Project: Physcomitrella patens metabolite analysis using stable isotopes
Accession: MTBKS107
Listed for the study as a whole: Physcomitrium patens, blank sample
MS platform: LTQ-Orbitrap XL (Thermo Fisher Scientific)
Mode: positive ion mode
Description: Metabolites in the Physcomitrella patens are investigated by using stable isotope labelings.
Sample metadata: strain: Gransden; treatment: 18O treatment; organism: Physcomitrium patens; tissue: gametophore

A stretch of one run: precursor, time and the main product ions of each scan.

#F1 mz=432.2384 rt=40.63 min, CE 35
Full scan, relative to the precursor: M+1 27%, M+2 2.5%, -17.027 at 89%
|m/z|RA|
|:---|:---|
|413.402|1|
|414.455|20|
|415.070|100|

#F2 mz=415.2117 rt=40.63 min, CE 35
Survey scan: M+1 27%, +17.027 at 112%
|m/z|RA|
|:---|:---|
|119.114|100|
|127.123|10|
|133.173|22|
|145.047|4|
|151.048|4|
|216.929|3|
|247.034|9|
|251.223|1|
|259.017|5|
|276.984|20|
|279.154|10|
|295.123|39|
|296.959|1|
|397.160|6|

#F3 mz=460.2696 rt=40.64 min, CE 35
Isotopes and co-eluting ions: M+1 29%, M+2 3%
|m/z|RA|
|:---|:---|
|277.079|2|
|279.165|1|
|281.060|5|
|295.055|8|
|397.184|6|
|415.019|100|

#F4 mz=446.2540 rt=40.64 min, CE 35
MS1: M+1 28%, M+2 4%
|m/z|RA|
|:---|:---|
|277.151|2|
|281.115|4|
|295.104|6|
|397.159|5|
|415.029|100|

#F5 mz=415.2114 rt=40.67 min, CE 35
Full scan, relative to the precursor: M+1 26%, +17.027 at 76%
|m/z|RA|
|:---|:---|
|119.084|100|
|127.083|11|
|133.155|16|
|145.110|4|
|151.119|4|
|217.091|3|
|247.103|7|
|251.142|2|
|259.105|5|
|276.985|20|
|279.198|11|
|295.002|53|
|295.977|3|
|397.107|16|

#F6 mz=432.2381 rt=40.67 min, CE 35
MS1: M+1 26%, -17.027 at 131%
|m/z|RA|
|:---|:---|
|397.213|1|
|414.981|100|

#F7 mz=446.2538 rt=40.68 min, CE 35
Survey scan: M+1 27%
|m/z|RA|
|:---|:---|
|277.016|2|
|279.237|1|
|281.205|4|
|295.166|6|
|397.274|5|
|415.052|100|

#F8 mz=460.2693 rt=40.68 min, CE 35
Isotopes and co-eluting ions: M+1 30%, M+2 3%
|m/z|RA|
|:---|:---|
|277.268|1|
|279.219|1|
|281.003|4|
|295.078|8|
|397.189|6|
|415.091|100|

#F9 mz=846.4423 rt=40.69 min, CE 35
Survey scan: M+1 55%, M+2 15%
|m/z|RA|
|:---|:---|
|292.261|24|
|442.190|33|
|543.795|30|
|553.305|37|
|567.079|21|
|574.761|28|
|589.181|37|
|606.526|23|
|650.385|24|
|683.591|70|
|687.438|37|
|756.753|32|
|764.809|53|
|828.472|100|

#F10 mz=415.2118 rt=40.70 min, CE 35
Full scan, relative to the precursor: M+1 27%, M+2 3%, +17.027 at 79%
|m/z|RA|
|:---|:---|
|117.124|4|
|119.113|100|
|120.135|3|
|127.139|11|
|145.001|4|
|151.042|5|
|217.105|2|
|246.959|9|
|251.140|1|
|259.053|7|
|277.055|21|
|279.190|13|
|295.048|59|
|397.117|14|

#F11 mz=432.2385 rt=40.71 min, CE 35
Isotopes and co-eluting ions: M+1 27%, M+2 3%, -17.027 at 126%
|m/z|RA|
|:---|:---|
|295.117|1|
|397.153|2|
|414.422|22|
|415.062|100|

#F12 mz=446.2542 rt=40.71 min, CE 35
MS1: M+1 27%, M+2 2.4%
|m/z|RA|
|:---|:---|
|277.128|2|
|281.144|4|
|295.169|6|
|397.165|5|
|415.052|100|

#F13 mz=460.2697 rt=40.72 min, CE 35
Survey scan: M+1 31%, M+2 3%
|m/z|RA|
|:---|:---|
|277.277|2|
|279.162|1|
|281.075|4|
|295.001|7|
|397.198|6|
|415.090|100|

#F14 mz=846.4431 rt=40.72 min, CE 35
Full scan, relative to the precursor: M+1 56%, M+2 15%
|m/z|RA|
|:---|:---|
|415.396|42|
|541.629|35|
|553.418|37|
|663.375|60|
|666.315|26|
|728.603|71|
|743.575|42|
|802.507|32|
|803.239|56|
|807.896|57|
|810.488|49|
|817.661|39|
|827.548|100|
|828.572|79|

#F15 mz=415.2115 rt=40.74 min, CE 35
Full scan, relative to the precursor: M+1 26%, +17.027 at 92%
|m/z|RA|
|:---|:---|
|117.140|4|
|119.086|100|
|120.108|4|
|127.148|12|
|133.087|20|
|145.036|3|
|151.078|7|
|217.030|3|
|246.940|9|
|259.093|5|
|277.109|21|
|279.144|10|
|295.012|57|
|397.164|19|

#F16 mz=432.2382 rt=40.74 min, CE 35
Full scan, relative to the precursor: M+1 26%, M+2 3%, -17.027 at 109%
|m/z|RA|
|:---|:---|
|397.283|1|
|414.945|100|

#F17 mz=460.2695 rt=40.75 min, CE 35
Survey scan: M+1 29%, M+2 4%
|m/z|RA|
|:---|:---|
|277.119|2|
|279.153|1|
|281.195|4|
|295.119|8|
|397.192|6|
|415.078|100|

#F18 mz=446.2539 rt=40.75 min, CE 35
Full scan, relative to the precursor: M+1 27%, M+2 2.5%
|m/z|RA|
|:---|:---|
|277.138|2|
|281.172|4|
|295.171|6|
|397.240|5|
|415.055|100|

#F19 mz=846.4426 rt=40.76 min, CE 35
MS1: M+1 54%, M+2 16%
|m/z|RA|
|:---|:---|
|285.132|33|
|431.962|55|
|477.411|32|
|530.329|25|
|581.494|26|
|683.490|22|
|701.279|38|
|747.740|27|
|764.733|23|
|810.463|30|
|826.831|32|
|827.612|83|
|828.405|34|
|830.575|100|

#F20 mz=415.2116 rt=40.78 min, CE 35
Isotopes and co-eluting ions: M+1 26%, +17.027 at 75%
|m/z|RA|
|:---|:---|
|117.151|3|
|119.101|100|
|127.126|14|
|133.112|20|
|145.064|5|
|151.165|4|
|217.027|3|
|247.009|10|
|259.152|5|
|277.018|24|
|279.184|15|
|294.967|58|
|296.021|3|
|397.078|16|

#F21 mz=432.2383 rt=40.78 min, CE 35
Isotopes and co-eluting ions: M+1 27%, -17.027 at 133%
|m/z|RA|
|:---|:---|
|397.252|1|
|414.445|18|
|415.092|100|

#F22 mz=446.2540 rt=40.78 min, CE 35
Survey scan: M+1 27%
|m/z|RA|
|:---|:---|
|277.024|2|
|281.099|4|
|295.047|6|
|397.319|4|
|415.019|100|

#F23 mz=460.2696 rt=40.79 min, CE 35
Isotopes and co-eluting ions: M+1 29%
|m/z|RA|
|:---|:---|
|277.071|3|
|279.089|1|
|281.065|5|
|295.084|7|
|397.200|5|
|415.036|100|

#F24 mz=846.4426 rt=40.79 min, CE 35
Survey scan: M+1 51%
|m/z|RA|
|:---|:---|
|295.247|52|
|421.048|40|
|455.279|33|
|474.383|46|
|509.155|34|
|585.210|70|
|586.382|84|
|589.522|66|
|618.924|27|
|682.616|35|
|698.116|54|
|706.085|31|
|828.142|100|
|829.039|50|

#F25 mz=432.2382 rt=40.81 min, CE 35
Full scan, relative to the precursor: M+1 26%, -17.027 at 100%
|m/z|RA|
|:---|:---|
|414.942|100|

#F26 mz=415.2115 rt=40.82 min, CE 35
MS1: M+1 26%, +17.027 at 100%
|m/z|RA|
|:---|:---|
|117.135|3|
|119.103|100|
|127.022|10|
|133.148|18|
|145.065|3|
|199.158|1|
|217.093|3|
|247.031|7|
|259.062|4|
|277.139|17|
|279.089|9|
|295.068|41|
|297.069|1|
|397.233|7|

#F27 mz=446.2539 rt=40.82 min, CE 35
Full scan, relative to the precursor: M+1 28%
|m/z|RA|
|:---|:---|
|277.081|2|
|281.020|3|
|295.091|6|
|397.260|5|
|414.995|100|

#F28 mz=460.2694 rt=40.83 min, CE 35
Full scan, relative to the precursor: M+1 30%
|m/z|RA|
|:---|:---|
|135.133|1|
|277.176|3|
|281.008|5|
|295.148|8|
|397.234|6|
|415.082|100|

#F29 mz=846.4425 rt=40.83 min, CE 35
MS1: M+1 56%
|m/z|RA|
|:---|:---|
|497.492|35|
|541.615|41|
|553.127|74|
|619.155|39|
|630.416|29|
|705.757|100|
|771.303|32|
|792.736|46|
|802.189|36|
|817.759|31|
|825.754|49|
|827.365|75|
|827.987|34|
|828.652|42|

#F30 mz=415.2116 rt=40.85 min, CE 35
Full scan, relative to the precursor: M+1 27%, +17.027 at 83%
|m/z|RA|
|:---|:---|
|117.081|3|
|119.151|100|
|120.085|5|
|127.131|10|
|133.159|21|
|145.064|4|
|151.162|5|
|217.056|3|
|247.008|10|
|259.027|7|
|277.015|29|
|279.117|11|
|295.071|57|
|397.034|19|

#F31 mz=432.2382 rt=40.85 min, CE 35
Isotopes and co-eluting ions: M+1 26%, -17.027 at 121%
|m/z|RA|
|:---|:---|
|281.034|1|
|295.170|1|
|397.296|2|
|414.324|15|
|415.067|100|

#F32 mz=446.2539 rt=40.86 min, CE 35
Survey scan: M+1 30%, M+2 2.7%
|m/z|RA|
|:---|:---|
|277.157|2|
|281.208|3|
|295.080|6|
|397.230|4|
|415.063|100|

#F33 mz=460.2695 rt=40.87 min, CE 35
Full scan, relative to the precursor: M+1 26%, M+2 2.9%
|m/z|RA|
|:---|:---|
|135.122|1|
|277.163|3|
|279.229|1|
|280.937|5|
|295.030|7|
|397.130|7|
|415.095|100|

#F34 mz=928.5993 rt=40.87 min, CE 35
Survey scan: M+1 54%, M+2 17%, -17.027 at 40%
|m/z|RA|
|:---|:---|
|375.368|4|
|489.335|5|
|517.326|4|
|569.182|17|
|569.894|3|
|587.354|100|
|689.755|3|
|695.589|7|
|731.308|3|
|810.783|3|
|892.026|4|
|909.210|4|
|909.980|4|
|912.622|3|

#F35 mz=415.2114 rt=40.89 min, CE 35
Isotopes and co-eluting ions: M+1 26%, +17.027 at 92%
|m/z|RA|
|:---|:---|
|117.124|5|
|119.120|100|
|127.097|10|
|133.088|20|
|145.090|6|
|151.165|7|
|247.080|10|
|259.050|5|
|277.022|23|
|279.228|7|
|295.046|60|
|296.030|3|
|395.322|3|
|397.198|18|

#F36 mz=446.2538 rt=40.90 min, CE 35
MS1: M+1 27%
|m/z|RA|
|:---|:---|
|277.105|2|
|279.227|1|
|281.008|5|
|295.143|6|
|397.149|6|
|414.480|11|
|415.135|100|

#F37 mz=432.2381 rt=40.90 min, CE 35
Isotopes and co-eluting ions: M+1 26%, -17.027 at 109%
|m/z|RA|
|:---|:---|
|397.298|2|
|413.505|2|
|414.383|18|
|415.038|100|

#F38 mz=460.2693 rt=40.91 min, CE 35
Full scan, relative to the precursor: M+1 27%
|m/z|RA|
|:---|:---|
|135.176|1|
|277.004|2|
|281.127|4|
|295.102|8|
|397.174|6|
|415.015|100|

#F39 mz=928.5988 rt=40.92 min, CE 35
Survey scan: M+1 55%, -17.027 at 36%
|m/z|RA|
|:---|:---|
|335.281|12|
|351.014|7|
|431.313|6|
|510.198|10|
|569.240|17|
|587.440|100|
|588.090|6|
|731.219|23|
|765.623|10|
|806.428|7|
|864.912|6|
|867.452|8|
|869.310|5|
|910.210|23|

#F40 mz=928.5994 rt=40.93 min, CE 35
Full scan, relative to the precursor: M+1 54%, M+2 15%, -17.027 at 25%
|m/z|RA|
|:---|:---|
|307.229|1|
|335.345|2|
|337.348|3|
|463.379|1|
|477.253|1|
|489.303|1|
|495.460|2|
|503.394|1|
|569.510|17|
|587.377|100|
|713.127|1|
|731.245|6|
|749.349|1|

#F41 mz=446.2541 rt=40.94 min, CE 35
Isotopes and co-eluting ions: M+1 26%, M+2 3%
|m/z|RA|
|:---|:---|
|277.093|1|
|281.043|3|
|295.037|5|
|397.292|4|
|415.023|100|
|428.126|1|

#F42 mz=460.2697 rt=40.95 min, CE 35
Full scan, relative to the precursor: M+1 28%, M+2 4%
|m/z|RA|
|:---|:---|
|277.101|2|
|279.269|1|
|281.174|5|
|295.175|7|
|397.161|6|
|414.407|7|
|415.077|100|

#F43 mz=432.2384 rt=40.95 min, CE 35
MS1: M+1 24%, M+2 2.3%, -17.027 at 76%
|m/z|RA|
|:---|:---|
|244.185|1|
|365.097|1|
|383.244|2|
|387.061|1|
|414.150|11|
|415.030|100|

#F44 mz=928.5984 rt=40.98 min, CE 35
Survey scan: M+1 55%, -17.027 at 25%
|m/z|RA|
|:---|:---|
|307.315|1|
|335.262|2|
|337.239|3|
|477.505|1|
|489.343|1|
|495.477|1|
|569.392|16|
|587.397|100|
|731.198|7|
|749.180|1|

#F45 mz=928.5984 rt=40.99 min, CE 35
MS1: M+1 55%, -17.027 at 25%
|m/z|RA|
|:---|:---|
|309.275|5|
|363.183|2|
|407.350|2|
|479.026|3|
|569.501|12|
|570.680|2|
|587.430|100|
|588.645|15|
|623.307|2|
|731.362|6|
|766.592|2|
|870.253|5|
|910.485|4|
|911.687|2|

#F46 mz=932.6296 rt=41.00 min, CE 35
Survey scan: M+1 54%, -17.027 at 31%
|m/z|RA|
|:---|:---|
|313.322|4|
|491.481|14|
|521.421|11|
|536.275|3|
|573.713|4|
|576.513|3|
|590.926|5|
|621.543|3|
|653.373|100|
|655.547|39|
|681.407|27|
|683.383|40|
|752.066|4|
|831.681|4|

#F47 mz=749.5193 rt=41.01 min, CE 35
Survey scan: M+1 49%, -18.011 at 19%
|m/z|RA|
|:---|:---|
|261.232|7|
|265.153|9|
|311.142|8|
|369.271|9|
|405.344|6|
|550.260|6|
|587.741|82|
|655.773|10|
|671.058|8|
|676.609|8|
|701.868|7|
|704.389|6|
|713.622|40|
|731.222|100|

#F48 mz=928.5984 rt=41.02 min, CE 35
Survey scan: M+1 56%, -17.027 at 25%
|m/z|RA|
|:---|:---|
|307.270|1|
|335.300|2|
|337.206|3|
|477.494|1|
|495.507|2|
|569.449|16|
|587.393|100|
|731.173|6|

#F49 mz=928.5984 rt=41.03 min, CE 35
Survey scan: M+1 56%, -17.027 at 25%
|m/z|RA|
|:---|:---|
|307.081|3|
|313.370|2|
|337.224|3|
|477.372|2|
|491.147|2|
|495.504|2|
|569.232|11|
|587.340|100|
|588.556|5|
|673.514|2|
|731.150|5|
|749.573|7|
|893.707|3|
|911.436|7|

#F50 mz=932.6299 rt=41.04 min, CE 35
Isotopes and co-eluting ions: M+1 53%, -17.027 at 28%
|m/z|RA|
|:---|:---|
|405.280|7|
|491.337|3|
|573.498|7|
|590.849|15|
|591.493|6|
|633.061|5|
|653.442|100|
|655.324|28|
|681.424|8|
|683.435|45|
|771.585|24|
|814.240|4|
|913.479|5|
|914.369|6|

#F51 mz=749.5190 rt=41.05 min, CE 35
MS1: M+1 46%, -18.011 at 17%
|m/z|RA|
|:---|:---|
|307.134|27|
|339.209|10|
|587.298|79|
|615.228|11|
|651.594|16|
|665.357|13|
|671.400|14|
|677.307|11|
|687.412|15|
|695.471|31|
|712.553|10|
|713.333|30|
|730.527|26|
|731.418|100|

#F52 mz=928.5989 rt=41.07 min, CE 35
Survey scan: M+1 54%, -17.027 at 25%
|m/z|RA|
|:---|:---|
|307.327|2|
|335.321|1|
|337.347|3|
|477.477|1|
|495.381|1|
|503.471|1|
|569.457|16|
|587.426|100|
|713.347|1|
|731.277|5|

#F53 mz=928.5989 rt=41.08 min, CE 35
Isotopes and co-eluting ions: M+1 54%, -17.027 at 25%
|m/z|RA|
|:---|:---|
|569.461|10|
|570.222|3|
|587.484|100|
|588.667|27|
|637.398|4|
|651.169|3|
|654.397|3|
|707.557|6|
|748.352|6|
|812.065|5|
|819.900|4|
|830.940|4|
|882.865|6|
|911.586|5|

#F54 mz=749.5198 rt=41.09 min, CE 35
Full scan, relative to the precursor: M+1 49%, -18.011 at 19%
|m/z|RA|
|:---|:---|
|493.406|12|
|566.928|12|
|579.718|11|
|587.474|100|
|601.485|12|
|622.982|13|
|629.441|12|
|667.021|22|
|671.395|33|
|695.049|29|
|711.241|12|
|713.503|43|
|730.892|38|
|731.574|53|

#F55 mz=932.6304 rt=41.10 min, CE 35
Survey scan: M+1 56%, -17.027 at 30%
|m/z|RA|
|:---|:---|
|313.235|6|
|457.309|5|
|491.150|7|
|521.454|4|
|573.416|8|
|589.935|5|
|591.198|11|
|653.421|100|
|655.358|39|
|681.497|11|
|683.492|51|
|718.024|4|
|771.716|7|
|914.553|4|

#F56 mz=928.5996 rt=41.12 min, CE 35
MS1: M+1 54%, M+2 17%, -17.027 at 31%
|m/z|RA|
|:---|:---|
|307.278|1|
|309.287|1|
|335.255|1|
|337.311|3|
|477.342|1|
|495.408|2|
|513.495|1|
|568.961|2|
|569.562|14|
|587.403|100|
|713.314|1|
|731.249|7|
|748.981|1|

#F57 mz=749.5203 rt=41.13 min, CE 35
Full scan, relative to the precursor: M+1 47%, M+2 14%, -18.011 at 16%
|m/z|RA|
|:---|:---|
|337.342|17|
|377.145|13|
|507.575|18|
|567.348|14|
|585.307|15|
|587.463|54|
|607.830|11|
|619.077|15|
|695.188|28|
|699.413|16|
|713.013|14|
|713.661|27|
|730.536|22|
|731.348|100|

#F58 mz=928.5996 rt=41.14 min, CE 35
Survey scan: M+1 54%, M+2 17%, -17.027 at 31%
|m/z|RA|
|:---|:---|
|329.408|6|
|513.159|4|
|569.380|8|
|587.483|100|
|588.615|15|
|604.384|5|
|691.708|4|
|732.091|6|
|869.783|5|
|892.547|5|
|897.264|10|
|906.708|3|
|910.335|5|
|911.308|7|

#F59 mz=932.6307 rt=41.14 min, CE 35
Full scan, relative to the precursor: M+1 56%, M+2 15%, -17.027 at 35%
|m/z|RA|
|:---|:---|
|335.192|3|
|491.406|11|
|521.189|6|
|589.466|5|
|590.854|8|
|591.560|4|
|643.971|3|
|653.453|100|
|655.330|36|
|681.366|19|
|683.524|68|
|767.594|3|
|771.861|7|
|872.707|5|

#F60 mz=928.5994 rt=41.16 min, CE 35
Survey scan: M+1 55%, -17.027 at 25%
|m/z|RA|
|:---|:---|
|307.269|1|
|337.262|3|
|495.515|2|
|569.442|17|
|587.480|100|
|713.341|1|
|731.163|7|
|749.134|1|

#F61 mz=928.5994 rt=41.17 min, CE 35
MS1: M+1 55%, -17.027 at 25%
|m/z|RA|
|:---|:---|
|335.325|9|
|457.515|10|
|569.487|15|
|570.643|12|
|586.994|45|
|587.638|100|
|588.579|29|
|674.601|11|
|731.306|29|
|787.894|7|
|799.651|8|
|839.101|9|
|843.112|7|
|911.584|14|

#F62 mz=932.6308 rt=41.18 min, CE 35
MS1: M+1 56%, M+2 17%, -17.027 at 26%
|m/z|RA|
|:---|:---|
|335.254|8|
|347.208|6|
|491.361|7|
|521.503|5|
|573.659|6|
|589.194|3|
|591.091|27|
|653.446|100|
|655.327|27|
|681.179|20|
|683.411|49|
|771.664|22|
|810.297|6|
|851.319|4|

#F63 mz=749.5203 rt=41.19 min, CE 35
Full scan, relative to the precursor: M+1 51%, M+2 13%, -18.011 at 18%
|m/z|RA|
|:---|:---|
|335.746|12|
|433.006|12|
|437.341|12|
|489.715|9|
|497.277|8|
|587.640|100|
|636.987|9|
|667.434|18|
|671.388|19|
|687.531|17|
|695.453|16|
|713.401|47|
|731.117|69|
|731.830|9|

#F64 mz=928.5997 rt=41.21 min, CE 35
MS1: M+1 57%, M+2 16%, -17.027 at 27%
|m/z|RA|
|:---|:---|
|307.336|1|
|309.346|1|
|337.326|4|
|477.370|1|
|495.500|2|
|503.474|1|
|569.518|17|
|587.426|100|
|713.461|1|
|730.688|1|
|731.312|6|
|749.254|1|

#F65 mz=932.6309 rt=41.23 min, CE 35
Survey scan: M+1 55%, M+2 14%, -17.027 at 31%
|m/z|RA|
|:---|:---|
|405.376|4|
|491.377|7|
|521.327|4|
|573.519|5|
|591.314|3|
|653.306|100|
|655.426|20|
|681.431|13|
|683.379|55|
|715.246|4|
|735.095|3|
|771.668|9|
|848.402|3|
|914.581|4|

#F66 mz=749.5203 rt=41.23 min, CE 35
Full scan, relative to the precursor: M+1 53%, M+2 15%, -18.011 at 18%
|m/z|RA|
|:---|:---|
|359.421|9|
|437.207|21|
|465.264|11|
|543.783|9|
|577.407|11|
|587.456|100|
|637.335|12|
|671.540|9|
|677.475|25|
|691.252|9|
|695.413|31|
|699.189|11|
|713.683|30|
|731.146|87|

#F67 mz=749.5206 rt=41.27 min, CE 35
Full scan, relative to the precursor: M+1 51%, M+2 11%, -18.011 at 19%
|m/z|RA|
|:---|:---|
|469.479|17|
|572.298|8|
|587.406|100|
|607.344|8|
|613.779|11|
|641.110|17|
|654.866|8|
|667.570|12|
|695.552|16|
|713.510|39|
|730.641|30|
|731.481|79|
|736.399|9|
|737.401|12|

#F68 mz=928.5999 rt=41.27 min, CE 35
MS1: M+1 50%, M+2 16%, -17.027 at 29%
|m/z|RA|
|:---|:---|
|336.333|2|
|377.253|4|
|479.130|2|
|506.956|3|
|569.359|7|
|570.493|3|
|587.423|100|
|588.479|21|
|731.505|6|
|739.300|5|
|749.109|5|
|795.522|3|
|911.349|3|
|912.023|4|

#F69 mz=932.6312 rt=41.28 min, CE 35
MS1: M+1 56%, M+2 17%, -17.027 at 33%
|m/z|RA|
|:---|:---|
|405.349|3|
|490.721|3|
|491.361|8|
|521.333|6|
|573.492|4|
|589.729|5|
|591.200|10|
|653.379|100|
|655.343|13|
|681.345|7|
|683.386|48|
|749.370|4|
|771.357|12|
|914.333|3|

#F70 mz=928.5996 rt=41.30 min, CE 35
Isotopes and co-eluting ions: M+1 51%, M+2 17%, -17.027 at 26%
|m/z|RA|
|:---|:---|
|307.272|1|
|335.201|1|
|477.387|1|
|489.380|1|
|495.428|2|
|569.443|14|
|587.387|100|
|713.462|1|
|731.246|7|
|749.204|1|

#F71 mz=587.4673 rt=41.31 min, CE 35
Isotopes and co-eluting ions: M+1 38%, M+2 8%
|m/z|RA|
|:---|:---|
|337.398|6|
|383.381|4|
|397.483|4|
|461.410|5|
|475.349|9|
|477.382|13|
|489.448|16|
|495.408|31|
|503.483|12|
|513.468|14|
|517.394|5|
|531.526|8|
|551.386|5|
|569.438|100|

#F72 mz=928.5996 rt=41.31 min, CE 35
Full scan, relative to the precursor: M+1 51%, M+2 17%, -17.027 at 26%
|m/z|RA|
|:---|:---|
|323.383|4|
|336.967|3|
|377.158|3|
|431.244|4|
|569.504|17|
|570.643|6|
|587.408|100|
|588.375|14|
|655.661|5|
|685.293|3|
|754.682|4|
|783.013|3|
|815.094|5|
|892.971|6|

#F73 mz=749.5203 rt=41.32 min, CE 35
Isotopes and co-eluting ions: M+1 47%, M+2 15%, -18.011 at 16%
|m/z|RA|
|:---|:---|
|305.332|7|
|381.412|12|
|493.444|8|
|499.444|5|
|587.390|100|
|592.332|8|
|602.591|6|
|671.508|9|
|679.245|6|
|682.430|9|
|690.748|8|
|704.819|7|
|713.544|23|
|731.090|60|

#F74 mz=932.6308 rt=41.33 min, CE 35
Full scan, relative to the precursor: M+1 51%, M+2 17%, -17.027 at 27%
|m/z|RA|
|:---|:---|
|313.299|6|
|405.194|8|
|491.375|9|
|493.987|4|
|573.505|4|
|591.134|5|
|653.444|100|
|655.366|28|
|681.517|11|
|683.422|67|
|734.763|5|
|771.154|4|
|771.783|3|
|839.323|3|

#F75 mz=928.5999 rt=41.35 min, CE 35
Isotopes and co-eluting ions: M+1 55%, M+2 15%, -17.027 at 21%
|m/z|RA|
|:---|:---|
|307.232|3|
|370.872|4|
|439.744|8|
|475.418|7|
|489.504|4|
|569.380|16|
|570.119|9|
|587.496|100|
|588.514|26|
|679.590|3|
|699.171|6|
|884.743|6|
|908.330|5|
|911.655|8|

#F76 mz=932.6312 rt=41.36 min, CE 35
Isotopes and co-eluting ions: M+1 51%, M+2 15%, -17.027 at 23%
|m/z|RA|
|:---|:---|
|290.168|3|
|313.238|6|
|403.220|2|
|491.483|6|
|587.439|2|
|590.716|3|
|591.462|4|
|653.358|100|
|655.395|22|
|681.510|9|
|682.469|2|
|683.430|37|
|699.600|4|
|771.880|4|

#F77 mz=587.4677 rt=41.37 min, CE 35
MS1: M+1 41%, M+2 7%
|m/z|RA|
|:---|:---|
|337.276|6|
|393.269|4|
|417.417|4|
|461.430|5|
|475.346|13|
|477.393|14|
|489.312|15|
|495.406|37|
|503.473|10|
|513.418|17|
|517.372|5|
|531.349|8|
|551.513|6|
|569.417|100|

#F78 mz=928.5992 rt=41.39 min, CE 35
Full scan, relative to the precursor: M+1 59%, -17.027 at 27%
|m/z|RA|
|:---|:---|
|307.283|1|
|335.315|1|
|337.268|3|
|495.431|2|
|503.466|1|
|513.560|1|
|569.422|15|
|587.407|100|
|713.325|1|
|731.217|6|
|749.227|1|

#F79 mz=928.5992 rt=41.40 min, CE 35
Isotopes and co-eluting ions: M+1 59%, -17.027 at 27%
|m/z|RA|
|:---|:---|
|423.305|4|
|463.203|4|
|476.787|3|
|512.239|3|
|569.525|21|
|587.424|100|
|588.516|5|
|605.389|4|
|713.119|4|
|721.522|4|
|731.204|5|
|748.458|3|
|791.842|3|
|910.800|8|

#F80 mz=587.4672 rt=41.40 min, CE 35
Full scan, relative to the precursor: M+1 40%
|m/z|RA|
|:---|:---|
|337.364|3|
|397.387|5|
|449.429|4|
|463.385|4|
|475.474|11|
|477.400|11|
|489.516|12|
|495.412|34|
|503.477|10|
|513.549|10|
|517.480|5|
|531.343|6|
|551.340|5|
|569.417|100|

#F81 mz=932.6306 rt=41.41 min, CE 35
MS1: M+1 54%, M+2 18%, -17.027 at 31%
|m/z|RA|
|:---|:---|
|335.201|4|
|337.247|4|
|491.283|4|
|519.403|5|
|573.514|6|
|590.385|5|
|591.435|8|
|653.480|100|
|655.421|32|
|681.334|13|
|683.549|48|
|771.663|8|
|912.268|5|
|913.198|4|

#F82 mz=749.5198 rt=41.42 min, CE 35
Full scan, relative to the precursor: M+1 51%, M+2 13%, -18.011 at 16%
|m/z|RA|
|:---|:---|
|471.429|11|
|587.326|67|
|613.749|12|
|665.258|8|
|667.310|9|
|670.982|8|
|681.626|10|
|685.957|10|
|689.236|9|
|695.507|15|
|713.313|62|
|728.723|15|
|731.115|100|
|732.153|10|

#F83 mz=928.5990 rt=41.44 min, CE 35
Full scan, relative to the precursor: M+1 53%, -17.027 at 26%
|m/z|RA|
|:---|:---|
|307.283|1|
|335.283|1|
|337.330|4|
|477.356|2|
|495.417|2|
|569.409|16|
|587.409|100|
|713.459|1|
|731.274|7|

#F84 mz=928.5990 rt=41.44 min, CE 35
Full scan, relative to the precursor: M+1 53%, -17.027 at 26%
|m/z|RA|
|:---|:---|
|333.258|5|
|457.507|3|
|461.350|7|
|491.269|3|
|569.480|20|
|587.394|100|
|588.485|22|
|685.230|6|
|731.299|9|
|732.627|7|
|747.807|5|
|882.570|5|
|910.734|8|
|911.556|8|

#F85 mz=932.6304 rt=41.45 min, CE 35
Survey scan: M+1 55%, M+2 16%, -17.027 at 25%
|m/z|RA|
|:---|:---|
|347.275|7|
|491.422|12|
|573.394|6|
|587.433|5|
|590.665|16|
|591.350|13|
|653.442|100|
|655.421|24|
|681.537|7|
|683.346|24|
|771.392|17|
|816.259|6|
|850.577|6|
|851.289|5|

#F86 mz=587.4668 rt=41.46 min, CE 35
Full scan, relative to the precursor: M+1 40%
|m/z|RA|
|:---|:---|
|337.338|5|
|383.403|5|
|461.374|5|
|463.347|4|
|475.408|11|
|477.366|13|
|489.437|10|
|495.381|34|
|503.384|11|
|513.371|14|
|517.330|5|
|531.494|7|
|551.549|4|
|569.478|100|

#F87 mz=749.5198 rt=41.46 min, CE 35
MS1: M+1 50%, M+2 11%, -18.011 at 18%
|m/z|RA|
|:---|:---|
|391.383|10|
|411.312|11|
|413.420|12|
|419.100|21|
|469.296|13|
|481.393|10|
|493.212|13|
|577.046|14|
|587.406|100|
|671.386|14|
|695.875|15|
|713.410|47|
|730.333|21|
|731.448|99|

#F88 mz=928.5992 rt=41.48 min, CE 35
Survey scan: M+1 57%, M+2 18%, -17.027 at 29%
|m/z|RA|
|:---|:---|
|307.175|2|
|337.340|3|
|477.367|1|
|495.404|2|
|569.442|16|
|587.408|100|
|713.368|1|
|731.184|7|

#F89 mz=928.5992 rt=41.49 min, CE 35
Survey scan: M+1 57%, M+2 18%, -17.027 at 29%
|m/z|RA|
|:---|:---|
|335.330|3|
|357.258|4|
|569.377|25|
|570.682|3|
|587.390|100|
|588.592|18|
|649.393|4|
|713.531|6|
|749.421|4|
|757.621|5|
|766.594|4|
|783.844|4|
|830.279|4|
|911.849|6|

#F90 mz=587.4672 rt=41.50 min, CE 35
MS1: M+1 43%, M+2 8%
|m/z|RA|
|:---|:---|
|335.177|4|
|461.422|9|
|463.390|5|
|475.376|12|
|477.364|16|
|489.386|13|
|495.343|40|
|503.421|12|
|513.513|19|
|517.576|4|
|531.506|6|
|551.527|6|
|568.887|7|
|569.514|100|

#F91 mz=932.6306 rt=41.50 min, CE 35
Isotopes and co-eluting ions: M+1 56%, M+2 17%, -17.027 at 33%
|m/z|RA|
|:---|:---|
|335.358|3|
|491.447|9|
|521.098|3|
|573.477|9|
|589.658|5|
|591.308|11|
|637.404|5|
|653.350|100|
|655.342|21|
|681.534|12|
|683.499|39|
|771.563|13|
|794.004|3|
|850.600|3|
